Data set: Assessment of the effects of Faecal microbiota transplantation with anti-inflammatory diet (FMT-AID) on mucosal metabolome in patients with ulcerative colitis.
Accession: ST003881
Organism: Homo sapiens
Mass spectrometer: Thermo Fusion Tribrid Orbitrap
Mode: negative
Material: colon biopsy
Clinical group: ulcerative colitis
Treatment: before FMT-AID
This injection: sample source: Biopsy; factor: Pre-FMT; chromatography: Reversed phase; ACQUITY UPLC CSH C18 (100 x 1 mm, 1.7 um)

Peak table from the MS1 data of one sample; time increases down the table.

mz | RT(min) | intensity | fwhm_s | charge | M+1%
650.7914 | 6.68 | 6.5e4 | 9 | 2 | 56
91.0129 | 6.68 | 4.3e4 | 30 | - | -
174.0020 | 6.68 | 3.3e4 | 199 | - | -
90.9949 | 6.68 | 2.5e4 | 14 | - | -
232.9148 | 6.68 | 1.8e4 | 292 | - | -
389.0410 | 6.68 | 1.3e4 | 11 | - | -
252.9035 | 6.68 | 9.8e3 | 224 | - | -
502.1181 | 6.68 | 9.2e3 | 44 | - | -
174.9605 | 6.68 | 9.0e3 | 12 | - | -
201.9061 | 6.68 | 7.9e3 | 28 | - | -
336.8908 | 6.68 | 6.8e3 | 14 | - | -
146.9829 | 6.68 | 6.2e3 | 20 | - | -
818.8907 | 6.71 | 3.3e4 | 7 | 2 | 99
176.9603 | 6.71 | 1.7e4 | 320 | - | -
242.9760 | 6.71 | 7.7e3 | 18 | - | -
224.9994 | 6.71 | 7.6e3 | 99 | - | -
324.8822 | 6.71 | 6.2e3 | 20 | - | -
188.0928 | 6.74 | 6.6e4 | 11 | - | -
456.2466 | 6.74 | 5.5e4 | 9 | 1 | 22
428.2881 | 6.74 | 1.3e4 | 11 | - | -
324.0040 | 6.74 | 1.2e4 | 50 | - | -
193.9519 | 6.74 | 1.2e4 | 222 | - | -
149.0454 | 6.74 | 1.1e4 | 444 | - | -
90.9081 | 6.74 | 6.0e3 | 60 | - | -
181.0483 | 6.77 | 2.2e4 | 11 | - | -
362.1759 | 6.77 | 1.9e4 | 9 | - | -
376.1516 | 6.77 | 1.8e4 | 7 | - | -
261.1246 | 6.77 | 1.8e4 | 41 | - | -
332.1255 | 6.77 | 1.7e4 | 11 | - | -
683.4466 | 6.77 | 1.2e4 | 7 | - | -
263.0368 | 6.77 | 6.4e3 | 11 | - | -
279.0237 | 6.80 | 4.2e4 | 55 | - | -
327.0724 | 6.80 | 3.2e4 | 34 | - | -
435.1340 | 6.80 | 2.4e4 | 44 | - | -
338.9685 | 6.80 | 1.2e4 | 39 | - | -
458.0778 | 6.80 | 1.2e4 | 103 | - | -
336.5448 | 6.80 | 1.0e4 | 140 | - | -
196.0501 | 6.80 | 8.6e3 | 39 | - | -
166.0145 | 6.80 | 5.9e3 | 21 | - | -
209.0851 | 6.83 | 7.4e4 | 9 | - | -
531.2787 | 6.83 | 3.9e4 | 9 | - | -
308.0022 | 6.83 | 1.3e4 | 7 | - | -
330.0209 | 6.83 | 1.1e4 | 53 | - | -
228.1242 | 6.83 | 1.0e4 | 247 | - | -
137.0355 | 6.83 | 7.1e3 | 14 | - | -
232.9352 | 6.83 | 5.8e3 | 14 | - | -
743.4065 | 6.86 | 5.1e4 | 7 | 1 | 34
326.2087 | 6.86 | 1.5e4 | 9 | - | -
311.9346 | 6.86 | 7.9e3 | 82 | - | -
385.2458 | 6.89 | 8.9e4 | 9 | 1 | 19
413.2044 | 6.89 | 7.2e4 | 12 | 1 | 21
327.1175 | 6.89 | 6.2e4 | 9 | - | -
678.2965 | 6.89 | 5.2e4 | 9 | - | -
543.2787 | 6.89 | 4.7e4 | 9 | - | -
229.1195 | 6.89 | 2.0e4 | 12 | - | -
395.1049 | 6.89 | 9.9e3 | 9 | - | -
453.2335 | 6.89 | 9.2e3 | 7 | - | -
357.2146 | 6.89 | 7.2e3 | 16 | - | -
173.1183 | 6.89 | 7.2e3 | 23 | - | -
89.0257 | 6.92 | 1.2e4 | 37 | - | -
148.0403 | 6.92 | 6.5e3 | 21 | - | -
194.0511 | 6.92 | 6.2e3 | 14 | - | -
150.0559 | 6.94 | 3.0e4 | 59 | - | -
215.0926 | 6.94 | 1.2e4 | 98 | - | -
203.0925 | 6.94 | 9.4e3 | 27 | - | -
250.0723 | 6.94 | 7.5e3 | 16 | - | -
198.0408 | 6.94 | 6.9e3 | 37 | - | -
146.9232 | 6.97 | 3.7e4 | 12 | - | -
248.0777 | 6.97 | 1.1e4 | 375 | - | -
100.9258 | 6.97 | 5.2e3 | 12 | - | -
91.0128 | 7.00 | 4.7e4 | 14 | - | -
344.1829 | 7.00 | 1.6e4 | 11 | - | -
188.0750 | 7.00 | 1.4e4 | 9 | - | -
652.2955 | 7.00 | 1.3e4 | 12 | - | -
316.1880 | 7.00 | 1.1e4 | 7 | - | -
320.8865 | 7.00 | 1.0e4 | 201 | - | -
176.9520 | 7.00 | 9.6e3 | 304 | - | -
458.8618 | 7.00 | 8.9e3 | 62 | - | -
221.0304 | 7.00 | 8.6e3 | 99 | - | -
138.9800 | 7.00 | 7.4e3 | 39 | - | -
174.9812 | 7.00 | 6.7e3 | 41 | - | -
146.9829 | 7.00 | 6.4e3 | 16 | - | -
159.8938 | 7.00 | 6.2e3 | 55 | - | -
262.0334 | 7.03 | 5.8e4 | 57 | - | -
450.0803 | 7.03 | 1.4e4 | 39 | - | -
225.0171 | 7.03 | 7.1e3 | 73 | - | -
100.0038 | 7.03 | 5.7e3 | 20 | - | -
323.0288 | 7.03 | 5.6e3 | 32 | - | -
394.1622 | 7.06 | 3.9e4 | 11 | 1 | 18
228.9603 | 7.06 | 2.5e4 | 213 | - | -
180.0302 | 7.06 | 2.4e4 | 361 | - | -
358.1986 | 7.06 | 2.3e4 | 9 | - | -
316.5319 | 7.06 | 1.9e4 | 171 | - | -
239.0563 | 7.06 | 1.9e4 | 9 | - | -
784.4945 | 7.06 | 1.5e4 | 7 | - | -
300.9023 | 7.06 | 1.4e4 | 115 | - | -
123.0279 | 7.06 | 1.0e4 | 403 | - | -
607.0781 | 7.06 | 7.4e3 | 34 | - | -
185.0384 | 7.06 | 6.7e3 | 11 | - | -
615.3475 | 7.09 | 8.6e4 | 9 | 1 | 31
547.2890 | 7.09 | 6.0e4 | 7 | 1 | 29
146.9611 | 7.09 | 5.0e4 | 316 | - | -
363.1200 | 7.09 | 4.9e4 | 9 | - | -
330.2037 | 7.09 | 4.8e4 | 9 | - | -
91.0132 | 7.09 | 4.7e4 | 18 | - | -
112.9990 | 7.09 | 1.9e4 | 12 | - | -
385.8738 | 7.09 | 1.3e4 | 213 | - | -
190.0509 | 7.09 | 1.0e4 | 27 | - | -
102.9486 | 7.09 | 7.2e3 | 27 | - | -
200.9863 | 7.09 | 6.4e3 | 12 | - | -
157.0117 | 7.12 | 6.0e4 | 318 | - | -
660.2532 | 7.12 | 2.7e4 | 11 | - | -
544.2780 | 7.12 | 2.6e4 | 12 | - | -
166.9243 | 7.12 | 1.6e4 | 304 | - | -
199.0070 | 7.12 | 1.3e4 | 183 | - | -
731.8328 | 7.12 | 1.2e4 | 23 | 2 | 69
222.9502 | 7.12 | 1.0e4 | 25 | - | -
171.9863 | 7.12 | 6.9e3 | 36 | - | -
153.0556 | 7.12 | 6.6e3 | 62 | - | -
343.9951 | 7.12 | 6.4e3 | 14 | - | -
177.0557 | 7.12 | 6.2e3 | 12 | - | -
241.0654 | 7.15 | 7.6e4 | 18 | 1 | 10
372.9016 | 7.15 | 3.6e4 | 290 | - | -
325.5375 | 7.15 | 1.9e4 | 110 | - | -
177.9569 | 7.15 | 1.7e4 | 259 | - | -
233.0068 | 7.15 | 1.7e4 | 16 | - | -
602.3160 | 7.15 | 1.6e4 | 7 | - | -
309.1071 | 7.15 | 1.5e4 | 12 | - | -
260.0235 | 7.15 | 9.8e3 | 87 | - | -
137.0355 | 7.15 | 7.6e3 | 53 | - | -
158.0822 | 7.18 | 9.4e4 | 16 | - | -
91.0128 | 7.18 | 4.6e4 | 7 | - | -
421.1368 | 7.18 | 2.0e4 | 7 | - | -
514.2886 | 7.18 | 1.5e4 | 7 | - | -
576.8641 | 7.18 | 1.1e4 | 224 | - | -
309.0529 | 7.18 | 8.7e3 | 12 | - | -
228.9968 | 7.18 | 6.6e3 | 36 | - | -
249.9640 | 7.18 | 6.0e3 | 37 | - | -
180.8996 | 7.18 | 5.7e3 | 39 | - | -
285.1709 | 7.21 | 2.4e4 | 9 | - | -
438.5667 | 7.21 | 2.2e4 | 115 | - | -
306.9377 | 7.21 | 2.2e4 | 99 | - | -
211.9181 | 7.21 | 1.2e4 | 156 | - | -
245.1508 | 7.21 | 1.0e4 | 7 | - | -
109.0293 | 7.21 | 8.1e3 | 98 | - | -
177.9030 | 7.21 | 7.2e3 | 34 | - | -
243.1352 | 7.24 | 3.0e4 | 11 | - | -
373.2095 | 7.24 | 2.6e4 | 7 | - | -
193.0142 | 7.24 | 2.4e4 | 43 | - | -
281.1397 | 7.24 | 1.1e4 | 7 | - | -
320.9534 | 7.24 | 1.0e4 | 73 | - | -
257.1032 | 7.24 | 9.6e3 | 7 | - | -
509.2252 | 7.24 | 8.5e3 | 7 | - | -
205.0871 | 7.24 | 7.6e3 | 23 | - | -
336.8908 | 7.24 | 7.1e3 | 34 | - | -
202.9610 | 7.24 | 7.1e3 | 46 | - | -
403.8785 | 7.24 | 6.0e3 | 25 | - | -
735.3796 | 7.27 | 8.9e4 | 7 | 2 | 67
528.2288 | 7.27 | 1.4e4 | 7 | - | -
164.0716 | 7.27 | 7.6e3 | 91 | - | -
173.1183 | 7.27 | 7.2e3 | 21 | - | -
176.0353 | 7.27 | 6.2e3 | 34 | - | -
112.9990 | 7.30 | 1.5e4 | 9 | - | -
222.9502 | 7.30 | 1.1e4 | 69 | - | -
299.1139 | 7.30 | 9.6e3 | 9 | - | -
289.9344 | 7.30 | 8.8e3 | 176 | - | -
330.9209 | 7.30 | 7.0e3 | 9 | - | -
115.0035 | 7.30 | 6.8e3 | 27 | - | -
746.3375 | 7.33 | 6.6e4 | 11 | 1 | 41
216.0490 | 7.33 | 5.4e4 | 14 | - | -
261.0295 | 7.33 | 2.7e4 | 11 | - | -
602.2221 | 7.33 | 2.0e4 | 7 | - | -
213.9940 | 7.33 | 1.8e4 | 12 | - | -
328.2244 | 7.33 | 1.8e4 | 9 | - | -
85.0657 | 7.33 | 1.7e4 | 9 | - | -
329.0170 | 7.33 | 1.3e4 | 9 | - | -
659.2537 | 7.33 | 1.3e4 | 34 | - | -
189.0300 | 7.33 | 1.2e4 | 11 | - | -
275.9940 | 7.33 | 1.1e4 | 7 | - | -
131.0544 | 7.33 | 1.0e4 | 9 | - | -
113.0606 | 7.33 | 9.7e3 | 108 | - | -
200.9863 | 7.33 | 8.3e3 | 27 | - | -
91.2349 | 7.33 | 7.7e3 | 20 | - | -
193.0718 | 7.33 | 7.4e3 | 27 | - | -
174.9302 | 7.33 | 5.8e3 | 9 | - | -
563.1975 | 7.33 | 5.6e3 | 7 | - | -
167.0349 | 7.36 | 9.3e4 | 11 | - | -
225.1133 | 7.36 | 5.0e4 | 11 | - | -
186.0771 | 7.36 | 2.5e4 | 105 | - | -
330.2037 | 7.36 | 1.6e4 | 28 | - | -
324.5295 | 7.36 | 8.7e3 | 107 | - | -
90.7729 | 7.36 | 8.1e3 | 20 | - | -
143.9353 | 7.36 | 6.8e3 | 16 | - | -
379.0505 | 7.36 | 6.8e3 | 34 | - | -
229.1447 | 7.36 | 5.0e3 | 14 | - | -
922.4650 | 7.39 | 3.8e4 | 7 | 1 | 40
744.3905 | 7.39 | 2.0e4 | 14 | 1 | 35
277.1559 | 7.39 | 1.3e4 | 9 | - | -
217.1083 | 7.39 | 9.8e3 | 14 | - | -
88.9879 | 7.39 | 6.5e3 | 21 | - | -
